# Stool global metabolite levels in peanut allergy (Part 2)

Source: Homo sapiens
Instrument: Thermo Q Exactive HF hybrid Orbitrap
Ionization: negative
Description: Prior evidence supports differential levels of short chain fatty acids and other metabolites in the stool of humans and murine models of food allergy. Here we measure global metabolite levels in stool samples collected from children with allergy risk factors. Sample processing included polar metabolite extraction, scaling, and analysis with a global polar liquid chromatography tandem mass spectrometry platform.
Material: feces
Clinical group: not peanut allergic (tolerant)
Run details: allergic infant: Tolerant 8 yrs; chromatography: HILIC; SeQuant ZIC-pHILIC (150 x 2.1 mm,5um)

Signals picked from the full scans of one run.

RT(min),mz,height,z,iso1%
7.18,114.0552,8.5e4,-,-
7.18,171.5871,8.4e4,-,-
7.18,263.0772,8.0e4,-,-
7.18,157.0126,7.3e4,-,-
7.18,191.0557,6.8e4,-,-
7.18,259.0822,5.4e4,-,-
7.18,242.0667,4.3e4,-,-
7.18,170.0454,4.3e4,-,-
7.18,147.0656,4.1e4,-,-
7.18,429.2358,3.9e4,-,-
7.20,243.1235,1.9e5,-,-
7.20,101.0235,1.2e5,-,-
7.20,143.0344,8.1e4,-,-
7.20,90.9701,6.0e4,-,-
7.20,135.0444,4.1e4,-,-
7.20,89.0385,3.9e4,-,-
7.20,235.1183,3.9e4,-,-
7.22,190.1080,9.6e4,-,-
7.22,103.9980,4.8e4,-,-
7.22,385.2570,4.4e4,-,-
7.24,199.0972,2.5e5,1,13
7.24,251.1035,1.2e5,-,-
7.24,321.0825,1.1e5,-,-
7.24,178.5950,8.2e4,-,-
7.24,109.0285,8.1e4,-,-
7.24,279.1237,5.4e4,-,-
7.24,129.0549,4.8e4,-,-
7.24,116.0345,4.8e4,-,-
7.24,90.0268,4.5e4,-,-
7.24,89.0084,4.2e4,-,-
7.24,324.1017,4.1e4,-,-
7.24,98.0237,4.0e4,-,-
7.26,159.0293,1.7e5,-,-
7.26,108.0207,1.6e5,-,-
7.26,135.0655,1.4e5,-,-
7.26,141.0187,1.4e5,-,-
7.26,146.0452,1.2e5,-,-
7.26,191.0193,1.0e5,-,-
7.26,437.1452,9.7e4,-,-
7.26,301.1517,8.9e4,-,-
7.26,87.0076,6.0e4,-,-
7.26,189.0401,5.8e4,-,-
7.26,96.9764,5.5e4,-,-
7.26,379.1719,5.2e4,-,-
7.26,171.1019,4.9e4,-,-
7.26,245.1143,4.8e4,-,-
7.26,226.0829,4.7e4,-,-
7.26,258.0520,4.2e4,-,-
7.28,830.3435,1.7e5,-,-
7.28,249.0614,1.4e5,-,-
7.28,128.0345,8.7e4,-,-
7.28,117.0550,7.2e4,-,-
7.28,227.0670,7.1e4,-,-
7.28,342.0764,6.6e4,-,-
7.28,201.0400,6.5e4,-,-
7.28,115.0393,5.4e4,-,-
7.28,113.0236,5.3e4,-,-
7.28,225.0766,4.9e4,-,-
7.28,172.0069,4.3e4,-,-
7.31,225.0071,2.0e5,-,-
7.31,416.1776,1.8e5,2,31
7.31,107.0288,9.6e4,-,-
7.31,161.0816,5.9e4,-,-
7.31,127.0391,5.3e4,-,-
7.31,150.5996,4.2e4,-,-
7.31,161.0073,4.1e4,-,-
7.31,123.9013,4.1e4,-,-
7.31,166.9567,4.0e4,-,-
7.31,89.0078,4.0e4,-,-
7.33,203.9967,2.7e5,-,-
7.33,277.1158,2.4e5,3,33
7.33,331.1623,1.2e5,-,-
7.33,71.0127,9.2e4,-,-
7.33,116.0708,8.9e4,-,-
7.33,278.1113,8.4e4,-,-
7.33,234.0517,8.0e4,-,-
7.33,158.0453,7.7e4,-,-
7.33,173.0812,7.4e4,-,-
7.33,143.0707,6.4e4,-,-
7.33,234.0440,5.8e4,-,-
7.33,135.0444,5.4e4,-,-
7.33,88.0475,5.3e4,-,-
7.33,185.0927,5.2e4,-,-
7.33,372.1887,5.0e4,-,-
7.33,197.0561,4.1e4,-,-
7.33,91.0543,4.1e4,-,-
7.33,94.9625,4.0e4,-,-
7.35,251.0771,1.1e5,-,-
7.35,108.0208,1.0e5,-,-
7.35,109.0286,9.2e4,-,-
7.35,122.0320,8.5e4,-,-
7.35,95.9792,7.4e4,-,-
7.35,223.0456,5.7e4,-,-
7.35,153.0298,5.2e4,-,-
7.35,285.1092,5.2e4,-,-
7.35,238.1083,4.1e4,-,-
7.35,231.1234,4.0e4,-,-
7.35,117.0184,4.0e4,-,-
7.38,138.5513,1.0e5,-,-
7.38,90.9703,6.6e4,-,-
7.40,832.3593,1.7e5,1,72
7.40,224.0408,1.6e5,-,-
7.40,269.1256,7.8e4,-,-
7.42,151.0063,1.5e5,-,-
7.42,201.0513,1.1e5,-,-
7.42,245.1335,4.1e4,-,-
7.45,414.1636,6.7e4,-,-
7.45,114.0552,6.0e4,-,-
7.45,275.4376,5.3e4,-,-
7.45,356.0833,4.9e4,-,-
7.45,128.0345,4.9e4,-,-
7.47,276.1096,2.2e5,3,53
7.47,415.1701,2.0e5,-,-
7.47,237.0977,1.8e5,1,9
7.47,368.0832,1.3e5,-,-
7.47,831.3468,8.7e4,-,-
7.47,298.0779,8.6e4,-,-
7.47,178.5951,8.3e4,-,-
7.47,160.0431,7.5e4,-,-
7.47,88.0391,6.4e4,-,-
7.47,370.0991,5.9e4,-,-
7.47,220.0393,4.7e4,-,-
7.47,205.1151,4.1e4,-,-
7.50,357.2505,1.4e5,1,24
7.50,187.0719,1.0e5,-,-
7.50,184.0608,8.9e4,-,-
7.50,182.0333,8.5e4,-,-
7.52,152.0016,2.1e5,-,-
7.52,215.0822,1.6e5,-,-
7.52,386.0937,1.1e5,-,-
7.52,181.0811,8.6e4,-,-
7.52,177.0223,6.2e4,-,-
7.52,377.1351,4.9e4,-,-
7.52,73.0399,4.4e4,-,-
7.57,413.6601,6.4e4,-,-
7.57,359.2014,5.2e4,-,-
7.57,205.0646,4.9e4,-,-
7.57,114.0551,4.5e4,-,-
7.57,242.1142,4.2e4,-,-
7.59,130.1127,1.4e5,-,-
7.59,130.0592,1.3e5,-,-
7.59,146.9653,1.2e5,-,-
7.59,155.0012,5.0e4,-,-
7.59,334.0463,4.6e4,-,-
7.59,135.0304,4.2e4,-,-
7.59,259.1186,4.0e4,-,-
7.59,225.0975,3.9e4,-,-
7.59,328.0882,3.9e4,-,-
7.61,366.1167,9.2e4,1,11
7.63,119.0341,2.4e5,-,-
7.63,123.9879,2.2e5,-,-
7.63,239.0672,2.0e5,1,10
7.63,153.0384,1.6e5,2,16
7.63,300.0934,1.3e5,-,-
7.63,130.1138,1.3e5,-,-
7.63,253.0927,1.0e5,-,-
7.63,244.0824,7.5e4,-,-
7.63,198.0879,5.8e4,-,-
7.63,211.0719,5.1e4,-,-
7.63,216.0874,5.0e4,-,-
7.63,73.0172,5.0e4,-,-
7.66,247.0681,2.4e5,1,9
7.66,140.0822,1.9e5,-,-
7.66,307.0857,1.6e5,-,-
7.66,196.0723,1.4e5,-,-
7.66,413.1679,8.6e4,-,-
7.66,408.1772,7.4e4,-,-
7.66,140.0344,7.0e4,-,-
7.66,284.0623,6.9e4,-,-
7.66,355.0987,6.8e4,-,-
7.66,116.0343,6.6e4,-,-
7.66,375.0982,6.2e4,-,-
7.66,129.0550,5.8e4,-,-
7.66,87.0294,5.2e4,-,-
7.66,241.1077,4.2e4,-,-
7.68,143.1071,2.7e5,1,8
7.68,292.1037,2.3e5,-,-
7.68,272.0776,2.3e5,1,17
7.68,115.0756,1.7e5,-,-
7.68,337.0537,1.6e5,-,-
7.68,327.1308,9.6e4,-,-
7.68,245.1394,9.6e4,-,-
7.68,118.0338,8.0e4,-,-
7.68,157.0500,7.1e4,-,-
7.68,173.0450,6.2e4,-,-
7.68,427.0715,6.1e4,-,-
7.68,283.0781,5.3e4,-,-
7.68,114.9354,5.0e4,-,-
7.68,326.0727,4.8e4,-,-
7.71,150.0415,1.5e5,-,-
7.71,213.0877,1.4e5,-,-
7.71,241.0828,1.4e5,-,-
7.71,274.1409,1.2e5,-,-
7.71,205.0647,9.1e4,-,-
7.71,229.1078,6.1e4,-,-
7.71,205.0711,6.1e4,-,-
7.71,314.0727,5.1e4,-,-
7.71,92.0206,4.7e4,-,-
7.71,358.1728,4.5e4,-,-
7.71,188.0561,4.5e4,-,-
